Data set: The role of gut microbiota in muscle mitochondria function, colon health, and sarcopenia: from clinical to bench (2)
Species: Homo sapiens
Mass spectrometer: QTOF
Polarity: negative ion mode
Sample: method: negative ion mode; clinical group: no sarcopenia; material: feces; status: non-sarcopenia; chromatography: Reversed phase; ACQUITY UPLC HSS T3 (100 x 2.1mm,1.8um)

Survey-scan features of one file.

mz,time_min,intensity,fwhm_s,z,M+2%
327.921,0.15,3.4e2,8,-,-
379.920,0.24,3.6e2,6,-,-
447.917,0.29,2.9e2,4,-,-
103.977,0.37,3.1e2,12,-,-
155.977,0.43,2.8e2,10,-,-
605.884,0.46,3.2e2,4,-,-
327.920,0.51,3.0e2,6,-,-
155.977,0.60,3.2e2,5,-,-
197.962,0.62,2.8e2,4,-,-
207.967,0.68,8.5e2,3,-,-
383.980,0.68,5.1e2,4,-,-
529.036,0.69,7.5e2,3,-,-
481.956,0.69,5.0e2,2,-,-
702.997,0.69,3.8e2,3,-,-
469.028,0.70,8.8e2,2,-,-
627.013,0.70,6.1e2,3,-,-
718.969,0.70,2.8e2,2,-,-
642.987,0.71,1.0e3,3,-,-
567.004,0.71,9.4e2,2,-,-
664.981,0.71,6.3e2,2,-,-
680.954,0.71,5.4e2,2,-,-
740.964,0.71,5.2e2,2,-,-
243.075,0.71,4.4e2,2,-,-
598.952,0.71,1.0e3,2,-,-
260.953,0.71,9.2e2,2,-,-
658.960,0.71,7.1e2,2,-,-
380.924,0.71,7.0e2,2,-,-
576.958,0.71,7.0e2,2,-,-
159.966,0.71,6.8e2,3,-,-
287.110,0.71,6.2e2,5,-,-
396.899,0.71,6.2e2,2,-,-
194.989,0.71,6.0e2,4,-,-
724.990,0.71,5.5e2,2,-,-
420.972,0.71,5.2e2,3,-,-
352.945,0.71,5.1e2,2,-,-
440.934,0.71,3.8e2,2,-,-
496.955,0.71,3.8e2,2,-,-
314.895,0.72,1.1e3,3,-,-
98.957,0.72,9.5e2,3,-,-
276.928,0.72,6.0e2,2,-,-
358.930,0.72,4.4e2,2,-,-
981.016,0.72,3.8e2,4,-,-
301.001,0.73,7.9e2,6,-,-
620.993,0.73,5.1e2,5,-,-
258.983,0.74,1.0e3,2,-,-
104.035,0.74,9.1e2,6,-,-
538.991,0.74,7.8e2,6,-,-
438.964,0.74,6.1e2,3,-,-
78.959,0.74,5.6e2,2,-,-
340.987,0.74,5.4e2,5,-,-
356.961,0.74,5.4e2,2,-,-
214.048,0.74,5.0e2,3,-,-
454.938,0.74,4.6e2,3,-,-
101.002,0.74,3.8e2,6,-,-
441.017,0.75,1.1e3,2,-,-
425.039,0.75,1.0e3,2,-,-
230.051,0.75,9.2e2,2,-,-
119.947,0.75,8.3e2,2,-,-
181.966,0.75,7.0e2,2,-,-
274.958,0.75,4.9e2,2,-,-
219.977,0.75,3.9e2,2,-,-
228.037,0.76,1.1e3,3,-,-
178.021,0.76,5.0e2,2,-,-
126.002,0.76,4.7e2,4,-,-
134.944,0.76,3.9e2,3,-,-
206.994,0.76,3.4e2,2,-,-
184.002,0.76,1.1e3,4,-,-
132.947,0.76,8.3e2,4,-,-
206.010,0.76,8.1e2,5,-,-
173.013,0.76,7.7e2,4,-,-
174.968,0.76,5.3e2,3,-,-
236.992,0.76,4.4e2,3,-,-
303.069,0.77,1.1e3,4,-,-
266.004,0.77,9.6e2,3,-,-
273.059,0.77,8.5e2,2,-,-
300.005,0.77,6.3e2,6,-,-
250.031,0.77,6.2e2,4,-,-
218.040,0.77,4.1e2,2,-,-
239.077,0.77,2.9e2,3,-,-
598.951,0.78,9.2e2,2,-,-
439.085,0.78,8.7e2,3,-,-
95.014,0.78,7.6e2,5,-,-
254.968,0.78,6.7e2,2,-,-
153.018,0.78,6.4e2,2,-,-
576.960,0.78,5.2e2,2,-,-
243.048,0.78,4.5e2,2,-,-
314.980,0.78,3.0e2,4,-,-
348.007,0.78,2.9e2,2,-,-
485.002,0.79,7.6e2,2,-,-
170.045,0.79,5.8e2,11,-,-
319.042,0.79,5.7e2,2,-,-
256.090,0.79,3.7e2,3,-,-
483.132,0.80,7.6e2,4,-,-
223.138,0.80,7.0e2,2,-,-
416.107,0.80,4.0e2,3,-,-
423.111,0.81,9.6e2,3,-,-
218.103,0.81,8.0e2,5,-,-
181.071,0.81,5.8e2,4,-,-
244.166,0.81,5.7e2,3,-,-
198.076,0.81,4.6e2,4,-,-
252.100,0.81,4.5e2,2,-,-
149.101,0.81,4.2e2,2,-,-
400.133,0.81,4.0e2,2,-,-
154.062,0.81,3.7e2,3,-,-
173.094,0.81,1.1e3,2,-,-
220.082,0.81,8.4e2,4,-,-
145.062,0.81,7.6e2,4,-,-
83.014,0.81,6.5e2,5,-,-
142.051,0.81,6.2e2,12,-,-
304.104,0.81,6.1e2,4,-,-
253.092,0.81,5.9e2,3,-,-
280.102,0.81,4.3e2,3,-,-
311.095,0.81,3.6e2,3,-,-
149.046,0.82,1.0e3,4,-,-
187.108,0.82,1.0e3,3,-,-
217.119,0.82,9.2e2,2,-,-
503.160,0.82,8.5e2,5,-,-
181.018,0.82,7.6e2,3,-,-
334.075,0.82,7.3e2,2,-,-
456.171,0.82,6.8e2,2,-,-
140.072,0.82,6.5e2,4,-,-
97.030,0.82,6.4e2,6,-,-
99.009,0.82,6.4e2,4,-,-
281.087,0.82,5.9e2,6,-,-
393.150,0.82,5.6e2,2,-,-
223.046,0.82,5.5e2,2,-,-
293.049,0.82,5.4e2,2,-,-
632.203,0.82,4.4e2,2,-,-
209.066,0.82,4.1e2,4,-,-
185.093,0.82,4.0e2,2,-,-
665.212,0.82,3.9e2,2,-,-
138.056,0.82,3.6e2,3,-,-
201.088,0.82,3.5e2,3,-,-
154.052,0.82,3.4e2,4,-,-
322.113,0.82,3.3e2,2,-,-
110.958,0.83,1.1e3,3,-,-
155.035,0.83,1.1e3,3,-,-
131.035,0.83,1.0e3,5,-,-
327.092,0.83,9.5e2,1,-,-
533.170,0.83,9.0e2,2,-,-
117.020,0.83,8.1e2,3,-,-
452.139,0.83,8.1e2,2,-,-
514.176,0.83,7.9e2,2,-,-
471.134,0.83,7.4e2,2,-,-
195.050,0.83,7.2e2,2,-,-
466.122,0.83,6.5e2,2,-,-
454.156,0.83,5.3e2,2,-,-
443.140,0.83,5.2e2,2,-,-
353.108,0.83,5.1e2,3,-,-
405.149,0.83,4.7e2,2,-,-
462.137,0.83,4.4e2,3,-,-
546.193,0.83,3.9e2,2,-,-
110.984,0.83,3.9e2,16,-,-
455.100,0.83,3.5e2,3,-,-
422.129,0.83,3.5e2,2,-,-
473.151,0.83,3.1e2,2,-,-
243.097,0.83,3.1e2,2,-,-
117.055,0.83,3.0e2,2,-,-
424.144,0.84,1.1e3,2,-,-
256.059,0.84,1.1e3,3,-,-
216.088,0.84,1.1e3,3,-,-
128.072,0.84,1.0e3,4,-,-
190.072,0.84,8.8e2,4,-,-
175.062,0.84,8.8e2,3,-,-
166.018,0.84,8.5e2,5,-,-
383.119,0.84,8.2e2,4,-,-
245.114,0.84,7.0e2,2,-,-
237.061,0.84,6.8e2,3,-,-
258.058,0.84,6.6e2,4,-,-
246.062,0.84,6.5e2,2,-,-
306.084,0.84,6.3e2,3,-,-
419.128,0.84,6.3e2,2,-,-
308.098,0.84,6.1e2,2,-,-
108.046,0.84,6.0e2,3,-,-
275.125,0.84,5.9e2,5,-,-
127.040,0.84,5.5e2,6,-,-
145.014,0.84,5.4e2,2,-,-
112.041,0.84,5.2e2,4,-,-
236.077,0.84,5.0e2,2,-,-
57.035,0.84,4.8e2,5,-,-
87.046,0.84,4.6e2,3,-,-
295.102,0.84,4.4e2,3,-,-
399.114,0.84,4.3e2,2,-,-
156.032,0.84,4.2e2,3,-,-
501.142,0.84,3.9e2,2,-,-
410.129,0.84,2.6e2,2,-,-
193.071,0.85,1.0e3,4,-,-
244.083,0.85,1.0e3,3,-,-
217.031,0.85,9.9e2,4,-,-
272.077,0.85,9.4e2,4,-,-
339.093,0.85,9.1e2,3,-,-
233.067,0.85,9.0e2,3,-,-
292.102,0.85,8.2e2,3,-,-
274.093,0.85,7.8e2,3,-,-
189.040,0.85,7.7e2,3,-,-
341.064,0.85,7.6e2,3,-,-
287.052,0.85,7.6e2,4,-,-
94.031,0.85,7.4e2,5,-,-
263.076,0.85,7.3e2,3,-,-
249.061,0.85,7.1e2,3,-,-
